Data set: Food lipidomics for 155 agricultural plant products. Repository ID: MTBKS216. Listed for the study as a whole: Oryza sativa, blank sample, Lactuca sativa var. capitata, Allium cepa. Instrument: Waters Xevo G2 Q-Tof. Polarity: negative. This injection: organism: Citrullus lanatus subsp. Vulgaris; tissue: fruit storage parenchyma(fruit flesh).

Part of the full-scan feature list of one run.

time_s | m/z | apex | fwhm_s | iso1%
395 | 695.4615 | 1.5e2 | 2 | -
395 | 910.6479 | 2.9e2 | 2 | -
395 | 1032.7596 | 2.3e2 | 1 | -
395 | 187.9474 | 2.1e2 | 3 | -
395 | 905.6460 | 3.2e2 | 3 | -
395 | 257.8154 | 3.2e2 | 3 | -
395 | 134.0355 | 3.0e2 | 2 | -
395 | 160.8437 | 1.8e2 | 3 | -
396 | 1057.7896 | 3.2e2 | 2 | -
396 | 910.6991 | 2.1e2 | 3 | -
396 | 136.0516 | 2.4e2 | 1 | -
396 | 939.6339 | 2.3e2 | 2 | -
396 | 697.4919 | 1.8e2 | 2 | -
396 | 927.6256 | 4.5e2 | 2 | 63
396 | 121.0439 | 1.9e2 | 4 | -
396 | 144.8832 | 4.4e2 | 5 | -
396 | 669.4518 | 3.4e2 | 3 | -
396 | 870.6097 | 1.9e2 | 2 | -
397 | 757.6608 | 2.6e2 | 2 | -
397 | 261.8952 | 1.6e2 | 2 | -
397 | 940.6338 | 4.7e2 | 3 | -
397 | 982.7610 | 4.3e2 | 3 | -
397 | 1031.7621 | 2.5e2 | 2 | -
397 | 1444.9334 | 2.0e2 | 3 | -
397 | 740.6830 | 2.5e2 | 3 | -
397 | 889.7035 | 4.8e2 | 4 | -
397 | 900.6262 | 2.6e2 | 1 | -
398 | 828.6476 | 2.4e2 | 3 | -
398 | 107.0252 | 2.4e2 | 2 | -
398 | 106.0418 | 2.3e2 | 4 | -
398 | 877.6582 | 5.1e2 | 2 | -
398 | 106.0382 | 2.6e2 | 2 | -
398 | 699.4919 | 1.6e2 | 2 | -
399 | 905.6739 | 5.3e2 | 2 | 52
399 | 137.0078 | 3.8e2 | 1 | -
399 | 927.6406 | 3.6e2 | 3 | -
399 | 981.7566 | 3.2e2 | 2 | -
399 | 845.6707 | 2.4e2 | 2 | -
399 | 120.0593 | 2.0e2 | 1 | -
399 | 139.0496 | 2.2e2 | 2 | -
